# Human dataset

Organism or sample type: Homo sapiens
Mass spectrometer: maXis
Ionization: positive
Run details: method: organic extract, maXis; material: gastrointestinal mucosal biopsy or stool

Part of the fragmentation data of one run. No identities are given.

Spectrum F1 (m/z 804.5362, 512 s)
146.980 / 1114; 184.072 / 10000; 185.075 / 486; 504.345 / 394; 603.532 / 573; 615.484 / 301; 625.512 / 1299; 656.430 / 559; 749.504 / 663; 804.534 / 858

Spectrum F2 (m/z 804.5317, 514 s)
125.000 / 301; 146.980 / 1797; 184.071 / 10000; 185.075 / 544; 504.345 / 435; 505.343 / 329; 603.531 / 800; 625.511 / 1417; 749.500 / 1377; 804.527 / 851

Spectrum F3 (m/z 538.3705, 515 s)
98.980 / 433; 155.005 / 610; 366.360 / 1616; 367.364 / 497; 397.355 / 10000; 398.358 / 2695; 399.361 / 442

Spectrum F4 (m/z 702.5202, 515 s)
109.096 / 1401; 184.067 / 10000; 266.272 / 2101; 279.259 / 1727; 313.261 / 2771; 321.203 / 1844; 339.207 / 2094; 339.277 / 9434; 340.280 / 2529; 364.250 / 2903; 478.314 / 1969; 504.325 / 1564; 562.506 / 1884; 563.521 / 1642

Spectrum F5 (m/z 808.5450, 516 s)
146.974 / 8989; 184.064 / 10000; 185.068 / 379; 467.230 / 367; 603.505 / 2437; 604.509 / 972; 625.486 / 6201; 626.489 / 2981; 627.493 / 623; 749.473 / 4744; 750.477 / 2377; 751.476 / 510; 806.511 / 332; 808.545 / 6392

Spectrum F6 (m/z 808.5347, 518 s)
146.972 / 10000; 184.061 / 8672; 185.065 / 503; 467.223 / 361; 603.498 / 2323; 604.501 / 1048; 605.507 / 320; 625.479 / 5737; 626.481 / 2294; 627.486 / 579; 749.464 / 5186; 750.468 / 2517; 751.471 / 551; 808.534 / 6548

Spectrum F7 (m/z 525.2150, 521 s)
104.100 / 310; 117.059 / 439; 171.108 / 417; 184.065 / 1222; 255.117 / 318; 314.115 / 349; 331.195 / 305; 339.269 / 461; 341.292 / 581; 342.297 / 370; 354.283 / 447; 383.323 / 392; 391.147 / 796; 525.215 / 10000

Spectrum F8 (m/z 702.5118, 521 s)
93.064 / 786; 184.064 / 6436; 265.239 / 732; 266.272 / 981; 279.257 / 1041; 311.245 / 1263; 313.258 / 1523; 339.274 / 10000; 340.278 / 2271; 364.249 / 710; 506.341 / 748; 561.499 / 1122; 563.516 / 1095; 564.521 / 1046

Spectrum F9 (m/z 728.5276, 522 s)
135.108 / 962; 184.065 / 6440; 265.244 / 1505; 292.288 / 1242; 307.284 / 1998; 337.257 / 9438; 338.263 / 2754; 339.274 / 10000; 340.275 / 4407; 365.291 / 1274; 390.255 / 2245; 391.258 / 1193; 587.517 / 1053; 588.512 / 962

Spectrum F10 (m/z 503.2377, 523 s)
119.081 / 926; 129.064 / 870; 133.059 / 1707; 171.110 / 3030; 175.009 / 3083; 227.038 / 3945; 257.048 / 2279; 258.049 / 740; 283.099 / 3152; 313.108 / 10000; 314.113 / 1168; 369.167 / 699; 447.177 / 1271; 448.181 / 931

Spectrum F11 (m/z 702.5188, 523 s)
109.094 / 1096; 155.004 / 891; 184.066 / 5630; 185.070 / 993; 266.275 / 1165; 279.261 / 2198; 311.244 / 945; 313.261 / 3191; 339.277 / 10000; 340.280 / 1884; 390.256 / 767; 561.499 / 1267; 562.502 / 788; 563.524 / 973

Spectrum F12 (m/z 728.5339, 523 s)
109.096 / 1968; 135.110 / 1006; 138.053 / 1249; 184.066 / 8501; 292.287 / 1383; 305.271 / 1257; 307.288 / 1473; 337.261 / 9468; 338.264 / 2786; 339.277 / 10000; 340.279 / 2021; 341.284 / 997; 390.262 / 1492; 392.275 / 1492

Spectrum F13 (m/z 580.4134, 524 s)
104.103 / 3071; 106.044 / 675; 135.111 / 780; 155.002 / 868; 184.065 / 10000; 185.072 / 1334; 186.067 / 643; 283.251 / 1077; 397.355 / 6631; 398.357 / 1383; 410.350 / 1182; 525.225 / 635; 562.402 / 1254; 580.415 / 2412

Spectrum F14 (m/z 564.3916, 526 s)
109.099 / 663; 155.009 / 581; 163.150 / 532; 173.016 / 596; 216.058 / 671; 331.319 / 592; 349.339 / 558; 392.381 / 2002; 393.383 / 424; 423.374 / 10000; 424.378 / 2129; 425.383 / 884; 525.227 / 529; 564.391 / 679

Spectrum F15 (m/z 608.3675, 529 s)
98.979 / 1987; 106.044 / 2080; 109.097 / 1664; 155.003 / 3499; 184.065 / 3174; 242.030 / 1680; 349.331 / 2003; 405.350 / 1464; 423.362 / 10000; 424.369 / 5054; 425.379 / 3545; 436.354 / 2003; 438.376 / 1433; 606.417 / 1803

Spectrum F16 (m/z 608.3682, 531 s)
124.078 / 800; 129.049 / 747; 139.134 / 768; 155.004 / 1031; 173.012 / 1705; 184.066 / 4431; 349.330 / 2242; 423.369 / 10000; 424.312 / 1116; 424.364 / 2190; 424.425 / 1053; 425.379 / 1779; 436.360 / 1411; 478.321 / 1053

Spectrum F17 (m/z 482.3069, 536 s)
95.080 / 2405; 109.099 / 1777; 112.994 / 3745; 155.005 / 1464; 169.020 / 6431; 169.041 / 1725; 310.298 / 3293; 311.308 / 1708; 339.275 / 3484; 340.279 / 1725; 341.293 / 9756; 342.296 / 2996; 369.325 / 10000; 370.322 / 1812

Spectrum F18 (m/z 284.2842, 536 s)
103.094 / 703; 114.028 / 714; 125.088 / 756; 130.118 / 1133; 133.096 / 1333; 143.957 / 703; 149.134 / 1123; 157.985 / 808; 176.112 / 756; 193.863 / 734; 210.876 / 934; 217.156 / 714; 234.883 / 714; 284.287 / 10000

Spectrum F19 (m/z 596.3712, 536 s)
98.980 / 655; 106.045 / 571; 155.003 / 2783; 173.015 / 3235; 184.067 / 493; 185.079 / 525; 266.129 / 473; 411.369 / 10000; 411.428 / 714; 412.368 / 3489; 413.373 / 733; 424.361 / 1122; 425.361 / 551; 491.335 / 856

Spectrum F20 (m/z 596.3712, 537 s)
98.978 / 591; 106.044 / 305; 123.111 / 374; 155.005 / 2029; 173.013 / 1880; 184.064 / 737; 186.006 / 414; 242.033 / 588; 260.047 / 323; 411.369 / 10000; 412.373 / 2896; 413.376 / 497; 424.366 / 1626; 425.370 / 748

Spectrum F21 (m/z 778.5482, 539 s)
146.977 / 5044; 184.066 / 10000; 185.070 / 1663; 307.291 / 1216; 357.288 / 1042; 385.262 / 1150; 387.277 / 6353; 388.281 / 1332; 392.276 / 1489; 577.497 / 2407; 591.516 / 1448; 599.479 / 3127; 637.536 / 1746; 723.472 / 2861

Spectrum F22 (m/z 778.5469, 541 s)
138.050 / 1301; 146.976 / 7339; 184.066 / 10000; 361.261 / 1080; 387.275 / 3667; 388.280 / 1375; 389.289 / 1097; 392.275 / 1121; 577.499 / 1538; 591.517 / 2634; 592.517 / 1522; 599.484 / 4321; 637.532 / 1088; 723.471 / 2537

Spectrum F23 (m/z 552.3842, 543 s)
155.004 / 632; 163.012 / 773; 184.070 / 803; 295.187 / 1422; 313.194 / 1367; 331.202 / 932; 335.166 / 619; 369.332 / 840; 380.379 / 1753; 381.380 / 1306; 411.369 / 10000; 412.371 / 3489; 413.380 / 876; 478.308 / 583

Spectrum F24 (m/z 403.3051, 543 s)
137.133 / 958; 171.131 / 1127; 173.026 / 1024; 175.121 / 1010; 179.015 / 997; 184.069 / 1295; 185.075 / 1295; 204.101 / 933; 268.212 / 958; 271.953 / 972; 338.161 / 1114; 383.317 / 1722; 401.280 / 1010; 403.306 / 10000

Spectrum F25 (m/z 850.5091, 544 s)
184.070 / 10000; 185.074 / 800; 313.199 / 933; 331.210 / 972; 504.345 / 356; 667.445 / 3711; 668.446 / 1664; 669.462 / 1620; 670.463 / 411; 791.436 / 1616; 792.444 / 1165; 793.449 / 1398; 794.461 / 646; 850.513 / 1476

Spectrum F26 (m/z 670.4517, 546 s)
145.101 / 4109; 147.083 / 2749; 163.114 / 3372; 184.074 / 10000; 205.123 / 2520; 279.163 / 3535; 307.301 / 2062; 321.214 / 3076; 337.213 / 2373; 338.209 / 2340; 339.227 / 3911; 392.294 / 2620; 504.353 / 3323; 506.365 / 3062

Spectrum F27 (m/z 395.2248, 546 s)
131.001 / 4546; 140.002 / 4150; 141.001 / 3894; 156.980 / 4475; 158.996 / 7920; 167.037 / 4321; 170.996 / 8062; 173.011 / 10000; 174.993 / 7437; 181.051 / 4121; 184.988 / 8130; 185.012 / 5908; 189.008 / 6641; 313.169 / 6177

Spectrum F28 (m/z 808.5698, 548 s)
146.978 / 3823; 184.070 / 10000; 185.072 / 671; 603.524 / 1321; 604.525 / 582; 625.507 / 1831; 626.508 / 1105; 629.464 / 887; 749.494 / 2500; 750.500 / 1250; 753.456 / 887; 808.567 / 2908

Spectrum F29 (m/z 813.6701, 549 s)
146.978 / 477; 184.070 / 10000; 185.072 / 765; 629.464 / 1461; 629.537 / 800; 630.468 / 479; 753.454 / 1110; 754.460 / 446; 810.579 / 351; 811.588 / 360

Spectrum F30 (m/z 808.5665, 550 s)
146.978 / 5444; 184.069 / 10000; 185.072 / 649; 603.520 / 1453; 604.526 / 682; 625.502 / 3413; 626.506 / 852; 627.511 / 486; 629.464 / 1039; 749.493 / 2245; 750.496 / 1185; 751.498 / 431; 753.453 / 634; 808.566 / 3997
